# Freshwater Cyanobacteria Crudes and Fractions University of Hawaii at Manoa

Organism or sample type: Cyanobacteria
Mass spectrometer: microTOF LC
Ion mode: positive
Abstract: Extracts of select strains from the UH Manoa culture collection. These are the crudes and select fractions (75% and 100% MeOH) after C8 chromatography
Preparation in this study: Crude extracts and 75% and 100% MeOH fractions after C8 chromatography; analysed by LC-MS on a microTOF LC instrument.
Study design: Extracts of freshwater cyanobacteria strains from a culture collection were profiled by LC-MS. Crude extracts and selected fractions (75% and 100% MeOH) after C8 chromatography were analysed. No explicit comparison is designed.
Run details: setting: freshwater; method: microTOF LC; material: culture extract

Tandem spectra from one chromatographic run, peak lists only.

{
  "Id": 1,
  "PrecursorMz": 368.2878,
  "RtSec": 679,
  "mass_to_charge": [197.054, 223.100, 275.067, 289.004, 299.154, 324.327, 325.332, 335.154, 359.250, 359.780],
  "intensity": [144, 169, 187, 169, 180, 999, 355, 175, 193, 199]
}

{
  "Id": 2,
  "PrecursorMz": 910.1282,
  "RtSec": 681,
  "mass_to_charge": [373.003, 374.998, 601.162, 603.161, 604.156, 665.902, 667.905, 669.900, 892.128, 894.105],
  "intensity": [542, 959, 437, 695, 404, 430, 734, 999, 351, 357]
}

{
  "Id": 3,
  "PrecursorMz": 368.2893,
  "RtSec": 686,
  "mass_to_charge": [242.882, 264.288, 314.116, 324.325, 325.335, 341.156, 350.795, 352.373, 358.116, 366.414],
  "intensity": [261, 217, 210, 999, 275, 232, 239, 239, 217, 348]
}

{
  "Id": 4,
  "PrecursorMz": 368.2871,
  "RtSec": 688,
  "mass_to_charge": [179.179, 233.137, 278.886, 297.123, 310.196, 324.324, 325.952, 329.298, 341.245, 365.146],
  "intensity": [149, 551, 156, 182, 162, 999, 156, 182, 240, 188]
}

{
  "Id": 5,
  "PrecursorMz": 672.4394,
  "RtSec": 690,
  "mass_to_charge": [194.094, 278.183, 284.202, 340.120, 342.102, 351.297, 395.004, 568.327, 593.538, 672.435],
  "intensity": [198, 301, 140, 270, 166, 126, 122, 144, 126, 999]
}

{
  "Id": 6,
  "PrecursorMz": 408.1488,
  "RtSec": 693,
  "mass_to_charge": [207.102, 209.107, 222.129, 262.168, 276.170, 278.192, 279.193, 340.110, 358.119, 360.123],
  "intensity": [228, 194, 218, 432, 306, 999, 276, 451, 276, 509]
}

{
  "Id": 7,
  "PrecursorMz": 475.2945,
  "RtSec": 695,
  "mass_to_charge": [138.012, 251.054, 307.110, 308.112, 363.178, 366.951, 385.233, 420.251, 429.237, 467.288],
  "intensity": [205, 263, 999, 199, 508, 169, 175, 205, 187, 175]
}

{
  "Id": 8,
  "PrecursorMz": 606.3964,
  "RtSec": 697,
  "mass_to_charge": [314.003, 345.170, 402.322, 426.705, 459.261, 533.118, 603.445, 603.899, 604.435, 606.392],
  "intensity": [49, 60, 56, 51, 62, 56, 64, 72, 62, 999]
}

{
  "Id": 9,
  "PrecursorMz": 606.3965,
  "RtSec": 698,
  "mass_to_charge": [272.978, 368.283, 440.041, 469.979, 483.100, 489.102, 597.349, 603.448, 604.432, 606.397],
  "intensity": [93, 82, 101, 80, 80, 106, 112, 244, 106, 999]
}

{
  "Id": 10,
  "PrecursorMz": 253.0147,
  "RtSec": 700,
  "mass_to_charge": [201.020, 215.039, 217.034, 218.040, 235.990, 236.989, 237.980, 238.147, 251.013, 253.013],
  "intensity": [165, 335, 135, 115, 789, 535, 749, 130, 999, 569]
}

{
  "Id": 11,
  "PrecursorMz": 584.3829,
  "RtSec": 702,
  "mass_to_charge": [233.146, 251.117, 390.154, 399.361, 455.757, 476.037, 496.318, 524.236, 582.384, 584.379],
  "intensity": [178, 172, 184, 178, 201, 207, 190, 172, 178, 999]
}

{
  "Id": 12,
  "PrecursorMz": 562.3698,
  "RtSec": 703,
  "mass_to_charge": [244.923, 262.930, 267.935, 284.926, 396.373, 517.239, 536.981, 559.407, 560.416, 562.366],
  "intensity": [57, 63, 59, 56, 66, 56, 56, 572, 228, 999]
}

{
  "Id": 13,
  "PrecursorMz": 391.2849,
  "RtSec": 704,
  "mass_to_charge": [182.140, 343.266, 345.187, 350.279, 359.273, 359.788, 360.283, 368.283, 368.787, 374.191],
  "intensity": [201, 195, 195, 296, 647, 229, 257, 999, 932, 234]
}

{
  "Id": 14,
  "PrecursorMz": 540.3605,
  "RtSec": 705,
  "mass_to_charge": [232.038, 264.269, 277.154, 322.967, 334.256, 352.432, 370.288, 497.265, 537.355, 540.355],
  "intensity": [40, 61, 49, 43, 53, 49, 59, 50, 65, 999]
}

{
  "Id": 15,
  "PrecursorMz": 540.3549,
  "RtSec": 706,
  "mass_to_charge": [259.160, 264.261, 268.165, 310.241, 311.151, 323.047, 350.282, 410.185, 522.413, 540.354],
  "intensity": [33, 38, 33, 36, 34, 34, 33, 34, 33, 999]
}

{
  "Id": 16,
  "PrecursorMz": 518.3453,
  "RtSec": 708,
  "mass_to_charge": [240.158, 276.882, 278.184, 342.865, 368.287, 368.773, 370.452, 515.389, 516.393, 518.344],
  "intensity": [59, 128, 69, 62, 92, 87, 66, 439, 249, 999]
}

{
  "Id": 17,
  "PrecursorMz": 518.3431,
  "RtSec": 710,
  "mass_to_charge": [276.884, 278.894, 295.910, 359.778, 364.708, 368.283, 369.791, 515.390, 516.381, 518.339],
  "intensity": [78, 63, 108, 78, 64, 113, 86, 208, 139, 999]
}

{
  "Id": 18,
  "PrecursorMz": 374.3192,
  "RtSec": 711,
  "mass_to_charge": [194.059, 244.085, 276.019, 296.047, 300.174, 360.266, 368.773, 370.433, 371.429, 374.323],
  "intensity": [304, 276, 266, 314, 266, 352, 361, 942, 999, 723]
}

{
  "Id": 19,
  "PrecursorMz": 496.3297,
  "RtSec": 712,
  "mass_to_charge": [202.931, 209.088, 232.126, 350.294, 359.267, 395.091, 419.690, 426.165, 493.318, 496.330],
  "intensity": [53, 56, 53, 53, 55, 50, 64, 53, 109, 999]
}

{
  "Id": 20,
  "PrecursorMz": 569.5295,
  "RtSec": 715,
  "mass_to_charge": [313.190, 313.290, 317.251, 318.247, 340.261, 403.260, 551.515, 552.542, 567.358, 569.530],
  "intensity": [23, 40, 84, 28, 23, 32, 31, 27, 33, 999]
}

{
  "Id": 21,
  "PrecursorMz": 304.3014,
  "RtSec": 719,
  "mass_to_charge": [107.082, 163.978, 181.096, 209.937, 212.234, 250.178],
  "intensity": [310, 517, 276, 310, 999, 655]
}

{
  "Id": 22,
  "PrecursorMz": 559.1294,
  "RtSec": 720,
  "mass_to_charge": [225.057, 282.057, 285.009, 299.052, 356.063, 357.067, 358.091, 504.088, 556.809, 559.130],
  "intensity": [23, 20, 22, 24, 23, 34, 31, 21, 24, 999]
}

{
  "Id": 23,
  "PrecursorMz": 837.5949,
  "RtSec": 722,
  "mass_to_charge": [222.972, 251.016, 349.769, 390.279, 515.414, 530.354, 624.128, 764.256, 817.399, 837.593],
  "intensity": [37, 34, 40, 35, 39, 33, 41, 33, 31, 999]
}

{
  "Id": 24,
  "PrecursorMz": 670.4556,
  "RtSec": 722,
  "mass_to_charge": [278.189, 329.252, 351.297, 372.811, 391.300, 469.205, 507.435, 507.930, 644.307, 670.448],
  "intensity": [197, 153, 138, 134, 228, 138, 142, 157, 287, 999]
}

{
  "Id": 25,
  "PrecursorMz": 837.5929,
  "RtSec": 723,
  "mass_to_charge": [297.101, 418.985, 467.233, 481.183, 488.327, 507.442, 634.282, 813.231, 816.604, 837.593],
  "intensity": [28, 28, 32, 32, 28, 36, 28, 35, 28, 999]
}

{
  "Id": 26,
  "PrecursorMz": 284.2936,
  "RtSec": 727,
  "mass_to_charge": [179.837, 228.238, 233.896, 240.909, 267.008, 284.291],
  "intensity": [99, 57, 69, 46, 76, 999]
}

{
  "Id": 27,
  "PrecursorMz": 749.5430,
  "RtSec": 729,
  "mass_to_charge": [277.048, 326.136, 334.058, 374.314, 380.183, 400.253, 552.903, 671.909, 747.520, 749.541],
  "intensity": [23, 23, 20, 23, 20, 20, 20, 20, 36, 999]
}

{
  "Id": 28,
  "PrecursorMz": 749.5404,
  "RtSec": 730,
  "mass_to_charge": [210.113, 263.240, 304.074, 355.178, 413.179, 422.685, 433.212, 578.110, 609.343, 749.540],
  "intensity": [13, 13, 13, 14, 21, 16, 19, 13, 13, 999]
}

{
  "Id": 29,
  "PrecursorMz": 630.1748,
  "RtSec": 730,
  "mass_to_charge": [278.883, 280.883, 361.928, 378.945, 405.956, 601.169, 603.156, 604.185, 605.159, 627.417],
  "intensity": [999, 703, 436, 816, 401, 591, 725, 478, 359, 331]
}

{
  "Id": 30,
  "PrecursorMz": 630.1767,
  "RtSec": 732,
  "mass_to_charge": [276.878, 278.883, 378.945, 379.942, 403.954, 405.957, 601.161, 603.160, 604.167, 605.161],
  "intensity": [250, 302, 493, 302, 296, 276, 335, 999, 381, 401]
}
